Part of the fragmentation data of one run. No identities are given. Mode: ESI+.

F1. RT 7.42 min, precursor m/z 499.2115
strong (>30%): 200.983 218.998 317.180 471.175 499.214
medium (5-30%): 118.920 335.182 405.877 411.167 455.961

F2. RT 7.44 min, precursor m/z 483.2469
strong (>30%): 148.996 335.264 483.240
medium (5-30%): 95.089 133.101 272.088 302.911 336.255 431.481 469.863

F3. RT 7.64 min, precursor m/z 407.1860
strong (>30%): 119.049 153.021 167.086 248.940 333.104 349.862 351.120 352.137 368.875 394.895

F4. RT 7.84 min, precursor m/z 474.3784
strong (>30%): 236.144 474.380
medium (5-30%): 229.102 299.897 356.858 363.199 381.830 399.214 428.840 456.357

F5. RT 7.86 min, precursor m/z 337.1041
strong (>30%): 337.108
medium (5-30%): 83.086 214.077 261.227 278.923 285.009 290.891 301.072 309.912 322.871

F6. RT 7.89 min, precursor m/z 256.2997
strong (>30%): 189.055 198.917 224.031 229.046 234.944 252.949 256.300
medium (5-30%): 141.903 212.982 223.081

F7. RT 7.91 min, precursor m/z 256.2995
strong (>30%): 229.052 236.948 256.299
medium (5-30%): 203.128 205.047 227.029 231.946 232.049 234.954 239.962

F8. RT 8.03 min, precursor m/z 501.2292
strong (>30%): 136.926 164.960 182.977 200.985 257.010 275.018 337.209 415.189 456.209 473.194

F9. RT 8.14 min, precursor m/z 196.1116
strong (>30%): 149.013 161.037 167.023 179.046 196.112
medium (5-30%): 131.000 135.112 152.034 175.131 193.057

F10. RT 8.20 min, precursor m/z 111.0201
strong (>30%): 87.003 96.009 99.013 106.014
medium (5-30%): 78.002 79.020 97.012 98.006 100.017 111.019

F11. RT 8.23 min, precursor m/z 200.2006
strong (>30%): 200.198
medium (5-30%): 135.970 154.085 156.050 163.965 175.997 176.043 176.970 187.069 187.964

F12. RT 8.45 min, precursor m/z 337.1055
strong (>30%): 337.104
medium (5-30%): 97.101 172.949 194.914 197.084 260.911 266.931 295.911 297.897 312.925

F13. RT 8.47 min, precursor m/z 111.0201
strong (>30%): 87.004 96.009 97.005 97.028 98.009 99.012 105.009 106.012 109.016
medium (5-30%): 111.020

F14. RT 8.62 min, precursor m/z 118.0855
strong (>30%): 118.084
medium (5-30%): 96.513 97.003

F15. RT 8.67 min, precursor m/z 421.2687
strong (>30%): 183.039
medium (5-30%): 155.008 155.030 330.882 332.379 350.981 352.363 364.075 389.185 419.135

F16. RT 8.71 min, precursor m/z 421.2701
strong (>30%): 183.041
medium (5-30%): 98.984 155.012 290.902 331.216 350.880 360.821 371.888 376.887 419.153

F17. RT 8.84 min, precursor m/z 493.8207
strong (>30%): 493.820
weak (<5%): 287.124 301.683 311.215 394.771 396.213 426.847 436.786 437.284 492.270

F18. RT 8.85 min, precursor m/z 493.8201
strong (>30%): 493.819
weak (<5%): 265.086 295.179 310.185 340.818 366.731 378.730 389.250 423.275 484.809

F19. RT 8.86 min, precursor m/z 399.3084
strong (>30%): 399.311
medium (5-30%): 223.880 302.911 330.881 332.851 338.886 341.054 355.217 372.148 375.352

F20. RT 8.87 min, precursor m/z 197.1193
strong (>30%): 131.000 149.012 167.026 174.977 182.046 197.119
medium (5-30%): 95.085 135.117 170.040 185.032

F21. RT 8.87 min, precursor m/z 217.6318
strong (>30%): 131.002 149.012 197.119 206.123
medium (5-30%): 95.084 105.069 153.934 167.023 207.124 215.131

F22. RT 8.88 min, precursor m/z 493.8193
strong (>30%): 493.820
medium (5-30%): 294.689 337.209 337.823 361.240 372.736 375.734 382.246 386.742 387.835

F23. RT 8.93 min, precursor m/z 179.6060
strong (>30%): 177.105
medium (5-30%): 109.103 123.078 135.082 137.053 141.075 153.094 160.073 168.097 177.144

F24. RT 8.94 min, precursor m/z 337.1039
strong (>30%): 335.189 337.104
medium (5-30%): 239.054 279.079 287.355 303.999 306.219 311.072 317.173 335.152

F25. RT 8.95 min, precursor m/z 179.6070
strong (>30%): 168.102 177.104
medium (5-30%): 81.070 121.047 139.110 140.087 147.071 148.103 151.065 158.079

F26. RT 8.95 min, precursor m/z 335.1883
strong (>30%): 110.060 174.990 181.976 191.043 197.005 207.098 279.085 282.107 315.227 317.185

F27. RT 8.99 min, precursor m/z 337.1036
strong (>30%): 337.102
medium (5-30%): 114.945 185.016 197.114 239.941 252.073 280.852 303.182 308.907 335.258

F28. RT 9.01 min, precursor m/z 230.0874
strong (>30%): 131.052 159.047 175.040 187.032
medium (5-30%): 85.103 173.061 176.044 188.044 211.075 230.087

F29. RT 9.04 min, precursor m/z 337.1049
strong (>30%): 337.105
medium (5-30%): 191.004 198.922 240.883 295.675 304.054 308.887 308.909 310.905 314.926

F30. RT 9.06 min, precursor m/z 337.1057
strong (>30%): 337.102
medium (5-30%): 235.918 258.907 282.100 296.910 305.090 309.877 311.886 315.910 323.396

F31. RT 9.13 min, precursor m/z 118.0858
strong (>30%): 118.086
medium (5-30%): 78.983

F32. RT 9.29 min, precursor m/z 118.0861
strong (>30%): 118.086
medium (5-30%): 116.972 117.959
weak (<5%): 117.937 118.126

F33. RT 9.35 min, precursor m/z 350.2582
strong (>30%): 331.216 350.258
medium (5-30%): 85.099 112.025 149.009 167.024 313.205 313.283 331.297 335.214

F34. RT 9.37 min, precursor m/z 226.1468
strong (>30%): 79.050 85.101 131.000 145.935 162.004 163.963 194.106 194.131 202.954 212.137

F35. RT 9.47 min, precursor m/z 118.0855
strong (>30%): 118.086
medium (5-30%): 76.932

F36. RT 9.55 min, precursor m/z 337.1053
strong (>30%): 337.104
medium (5-30%): 83.083 125.134 163.988 176.988 183.032 185.046 214.031 238.042 239.099

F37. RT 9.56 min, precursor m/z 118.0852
strong (>30%): 118.085
weak (<5%): 96.518

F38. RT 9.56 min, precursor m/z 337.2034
strong (>30%): 239.056 337.204
medium (5-30%): 128.983 185.018 189.004 222.090 223.020 243.057 257.057 335.172

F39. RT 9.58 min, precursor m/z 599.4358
strong (>30%): 337.205
medium (5-30%): 319.196 338.204 355.215 356.216 599.433
weak (<5%): 320.178 339.212

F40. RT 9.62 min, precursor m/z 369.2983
strong (>30%): 369.298
medium (5-30%): 196.172 267.919 285.118 291.946 297.895 301.106 349.218 350.801 351.856

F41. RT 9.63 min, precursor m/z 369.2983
strong (>30%): 369.294
medium (5-30%): 105.070 212.952 248.107 265.130 338.889 355.385 358.222 363.005 367.227

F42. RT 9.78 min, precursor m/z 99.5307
strong (>30%): 78.998 88.022 89.503 97.030

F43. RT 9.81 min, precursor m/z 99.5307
strong (>30%): 88.022 90.945 97.010 97.022 97.047 98.006

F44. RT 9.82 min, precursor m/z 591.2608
strong (>30%): 591.261
medium (5-30%): 444.232 459.237 487.247 488.254 531.242 532.248
weak (<5%): 429.190 485.232 552.090

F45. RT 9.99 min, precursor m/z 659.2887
strong (>30%): 659.291
medium (5-30%): 228.099 337.026 354.368 484.332 510.851 512.808 614.313 655.384 657.373

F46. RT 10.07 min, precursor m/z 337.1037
strong (>30%): 331.215 335.181 337.103
medium (5-30%): 294.230 295.187 303.242 312.239 313.197 332.220 335.219

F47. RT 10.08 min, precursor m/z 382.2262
strong (>30%): 313.207 331.215
medium (5-30%): 295.154 295.196 313.141 314.210 332.219 335.254 341.190 359.204

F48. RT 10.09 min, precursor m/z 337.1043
strong (>30%): 303.238 331.216 335.227 337.104
medium (5-30%): 241.215 257.247 294.233 313.206 335.178 335.280

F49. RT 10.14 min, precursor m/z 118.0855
strong (>30%): 118.084
medium (5-30%): 83.974 94.941

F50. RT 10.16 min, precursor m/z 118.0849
strong (>30%): 118.088
medium (5-30%): 94.943
weak (<5%): 78.930

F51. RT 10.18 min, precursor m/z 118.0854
strong (>30%): 118.086
medium (5-30%): 116.026

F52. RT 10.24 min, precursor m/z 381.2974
strong (>30%): 381.295
medium (5-30%): 150.090 184.988 187.027 205.019 301.905 333.865 338.336 339.182 378.789

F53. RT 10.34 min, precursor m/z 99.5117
strong (>30%): 79.019 88.003 97.009

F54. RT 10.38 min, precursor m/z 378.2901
strong (>30%): 378.290
medium (5-30%): 95.085 112.027 245.159 267.270 341.230 341.304 359.245 359.318 360.251

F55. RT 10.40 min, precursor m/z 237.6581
strong (>30%): 149.012 217.146 226.150
medium (5-30%): 83.084 130.978 150.013 167.025 192.899 201.866 208.140

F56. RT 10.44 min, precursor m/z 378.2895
strong (>30%): 341.305 378.287
medium (5-30%): 85.098 121.031 245.157 253.062 259.091 329.891 346.116 359.246

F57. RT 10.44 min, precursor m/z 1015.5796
strong (>30%): 657.267
medium (5-30%): 218.996 582.916 604.252 607.251 635.286 657.167 658.277 659.274 837.185

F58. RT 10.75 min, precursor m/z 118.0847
strong (>30%): 118.085
medium (5-30%): 76.933
weak (<5%): 115.961

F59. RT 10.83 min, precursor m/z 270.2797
strong (>30%): 270.276
medium (5-30%): 109.106 166.164 197.199 240.910 265.900

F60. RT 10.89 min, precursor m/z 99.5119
strong (>30%): 97.008 97.626 98.011

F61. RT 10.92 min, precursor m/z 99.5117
strong (>30%): 78.998 97.009
medium (5-30%): 88.004 89.000

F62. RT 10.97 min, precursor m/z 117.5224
strong (>30%): 75.054 105.025 115.964

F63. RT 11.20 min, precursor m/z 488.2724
strong (>30%): 317.178 335.189 488.273
medium (5-30%): 85.026 99.045 218.175 279.118 318.182 335.262 349.160

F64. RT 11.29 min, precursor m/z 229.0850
strong (>30%): 229.089
medium (5-30%): 145.952 156.984 159.042 175.031 186.067 187.039 187.076 211.069 214.062

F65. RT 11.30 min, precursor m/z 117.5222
strong (>30%): 76.933 94.943 115.965

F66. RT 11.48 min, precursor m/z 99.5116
strong (>30%): 88.004 97.012 99.511

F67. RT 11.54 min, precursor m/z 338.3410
strong (>30%): 98.093 135.116 155.139 155.994 157.135 212.206 254.244 255.233 303.129 303.311

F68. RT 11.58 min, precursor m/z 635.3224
strong (>30%): 635.325
medium (5-30%): 460.226 461.227 561.286 562.288 563.300
weak (<5%): 431.193 433.235 446.213 448.219

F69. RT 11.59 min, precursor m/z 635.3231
strong (>30%): 635.322
medium (5-30%): 461.231 561.284 562.287 563.301
weak (<5%): 268.970 433.241 447.220 460.227 533.257

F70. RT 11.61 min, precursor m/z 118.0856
strong (>30%): 118.084
medium (5-30%): 94.943 113.019
weak (<5%): 104.937

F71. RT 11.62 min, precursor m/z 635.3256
strong (>30%): 635.325
medium (5-30%): 100.020 459.214 461.238 462.231 474.237 533.249 561.288 562.293 563.299

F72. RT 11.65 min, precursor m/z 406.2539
strong (>30%): 385.744 386.743 394.744 395.251
medium (5-30%): 145.050 173.013 384.212 384.743 395.748 396.242

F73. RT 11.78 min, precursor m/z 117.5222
strong (>30%): 74.935

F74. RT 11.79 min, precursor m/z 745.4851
strong (>30%): 745.487
medium (5-30%): 493.278 550.523 568.526
weak (<5%): 148.999 494.275 551.526 569.538 599.503 743.462

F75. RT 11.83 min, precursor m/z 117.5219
strong (>30%): 94.941 112.954

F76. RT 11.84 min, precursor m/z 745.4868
strong (>30%): 550.518 551.519 568.533 569.536 599.502 743.461 745.495
medium (5-30%): 148.996 600.501 726.552

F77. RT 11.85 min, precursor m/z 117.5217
strong (>30%): 94.941 102.890

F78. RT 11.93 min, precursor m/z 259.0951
strong (>30%): 136.887 165.174 189.053 193.050 201.059 205.883 227.067 228.116 229.055 243.069

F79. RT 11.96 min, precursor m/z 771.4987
strong (>30%): 771.501
medium (5-30%): 493.266 594.531 769.495
weak (<5%): 195.008 491.268 510.473 589.470 672.099 698.718

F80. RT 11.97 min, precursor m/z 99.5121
strong (>30%): 97.008
medium (5-30%): 88.992 92.947 98.005

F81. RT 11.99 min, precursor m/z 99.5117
strong (>30%): 88.002 97.011
medium (5-30%): 96.973

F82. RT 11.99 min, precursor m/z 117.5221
strong (>30%): 76.937 98.962

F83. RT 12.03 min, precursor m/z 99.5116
strong (>30%): 79.002 88.003 96.982 97.010 98.001

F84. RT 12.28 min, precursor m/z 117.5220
strong (>30%): 92.934

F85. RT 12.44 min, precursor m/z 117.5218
strong (>30%): 76.929 94.941 104.937 105.026 115.965

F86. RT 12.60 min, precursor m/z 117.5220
strong (>30%): 76.933 77.935 92.949 111.959 115.963

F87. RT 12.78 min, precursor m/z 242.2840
strong (>30%): 90.973 121.076 130.035 158.971 176.979 177.042 183.143 185.063 186.087 208.090

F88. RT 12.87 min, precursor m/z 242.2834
strong (>30%): 242.281
medium (5-30%): 84.090 85.100 107.965 172.942 175.039 188.952 189.052 199.221 201.136

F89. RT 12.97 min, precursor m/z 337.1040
strong (>30%): 337.102
medium (5-30%): 118.967 119.080 123.115 147.118 252.872 300.113 317.752 325.104 330.800

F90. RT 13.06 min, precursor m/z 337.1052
strong (>30%): 337.103
medium (5-30%): 135.106 164.912 168.121 180.080 196.050 237.119
weak (<5%): 229.050 291.873 303.298

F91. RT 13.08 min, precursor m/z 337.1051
strong (>30%): 337.102
medium (5-30%): 82.937 107.962 125.127 175.955 190.900 230.866 264.122 295.227 301.119

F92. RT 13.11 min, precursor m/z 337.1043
strong (>30%): 337.102
medium (5-30%): 80.062 80.947 82.945 207.097 269.133 270.040 300.801 326.271 333.852

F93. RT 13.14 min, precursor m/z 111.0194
strong (>30%): 88.004 97.010 106.014
medium (5-30%): 83.997 89.001 90.002 98.005 100.011 107.012 111.021

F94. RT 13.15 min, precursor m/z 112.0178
strong (>30%): 88.004 97.009 98.006 106.014 107.012
medium (5-30%): 79.995 89.001 99.006 100.011 109.019

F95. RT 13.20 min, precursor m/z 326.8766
strong (>30%): 90.976 158.967 261.894
medium (5-30%): 230.889 238.877 239.071 262.895 263.888 279.912 284.910

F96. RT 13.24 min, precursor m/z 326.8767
strong (>30%): 90.975 158.962 261.893
medium (5-30%): 176.120 230.876 263.882 265.887 279.902 281.895 325.330

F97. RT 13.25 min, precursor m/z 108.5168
strong (>30%): 99.512 108.516

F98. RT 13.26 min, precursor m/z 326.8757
strong (>30%): 90.976 158.964
medium (5-30%): 212.879 251.912 261.893 271.094 279.903 285.122 286.904 297.108

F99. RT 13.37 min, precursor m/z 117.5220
strong (>30%): 105.015

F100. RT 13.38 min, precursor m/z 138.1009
strong (>30%): 138.101
medium (5-30%): 80.946 108.069 123.044 135.968

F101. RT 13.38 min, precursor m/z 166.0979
strong (>30%): 166.094
medium (5-30%): 80.950 83.059 108.054 124.084 125.043 126.083 127.084 137.082 148.118

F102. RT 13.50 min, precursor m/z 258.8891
strong (>30%): 90.976
medium (5-30%): 108.988 201.072 212.080 213.101 215.054 215.102 217.115 230.050 257.120

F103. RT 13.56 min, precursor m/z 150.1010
strong (>30%): 150.103
medium (5-30%): 80.945 82.944 90.977 107.050 107.966 111.057
weak (<5%): 133.928 134.068

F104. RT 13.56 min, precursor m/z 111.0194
strong (>30%): 78.996 83.996 88.010 89.003 94.027 97.012 98.010 106.019 109.017 111.023

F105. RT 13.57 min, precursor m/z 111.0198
strong (>30%): 97.009 106.013
medium (5-30%): 88.002 89.004 98.007 100.017 105.911 109.017

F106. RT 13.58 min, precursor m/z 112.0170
strong (>30%): 88.003 89.001 97.009 100.014 106.015 107.010 109.018
medium (5-30%): 98.006 110.015 112.016

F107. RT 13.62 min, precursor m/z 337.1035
strong (>30%): 337.102
medium (5-30%): 90.979 108.045 199.012 200.101 219.918 227.957 230.897 268.992 335.186

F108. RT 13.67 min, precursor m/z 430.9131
strong (>30%): 90.974 226.950 362.925
medium (5-30%): 158.963 160.030 163.111 224.991 294.943 392.159 428.228

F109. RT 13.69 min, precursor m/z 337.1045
strong (>30%): 337.102
medium (5-30%): 82.942 159.970 171.108 174.092 200.103 211.912 216.919 259.132 289.043

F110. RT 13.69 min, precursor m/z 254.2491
strong (>30%): 87.044 90.974 97.101 125.129 156.171 157.092 184.888 212.213 212.237 247.958

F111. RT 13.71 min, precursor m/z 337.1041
strong (>30%): 337.103
medium (5-30%): 80.949 123.107 158.955 200.859 200.961 218.113 240.097 267.058 278.910

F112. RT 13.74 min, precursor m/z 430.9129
strong (>30%): 90.976 158.965 226.950
medium (5-30%): 199.004 240.875 294.938 428.237 428.738 429.278 429.326

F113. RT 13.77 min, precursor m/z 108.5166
strong (>30%): 97.011

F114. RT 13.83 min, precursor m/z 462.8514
strong (>30%): 90.975 226.952
medium (5-30%): 82.944 120.989 140.064 158.965 161.021 200.962 207.937 460.342

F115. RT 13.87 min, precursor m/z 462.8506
strong (>30%): 90.975 158.964 226.950
medium (5-30%): 107.968 184.887 294.942 333.096 335.064 393.207 428.237

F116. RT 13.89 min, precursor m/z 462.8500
strong (>30%): 158.965 226.951
medium (5-30%): 80.948 90.975 107.958 160.967 206.991 258.075 363.004 461.317

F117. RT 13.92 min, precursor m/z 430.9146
strong (>30%): 226.952
medium (5-30%): 95.084 155.005 158.964 227.962 294.933 362.930 429.139 429.283 429.314

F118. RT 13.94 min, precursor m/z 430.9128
strong (>30%): 226.952
medium (5-30%): 90.976 133.087 158.964 200.976 233.038 296.879 346.974 428.220 429.253

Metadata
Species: Citrus sinensis
Mass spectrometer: maXis 4G
Preparation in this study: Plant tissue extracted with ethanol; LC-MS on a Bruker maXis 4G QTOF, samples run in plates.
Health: Sick
Genotype: rootstock: Swingle
Hlb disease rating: 4
Material: Budwood
Strain: Valencia
Project: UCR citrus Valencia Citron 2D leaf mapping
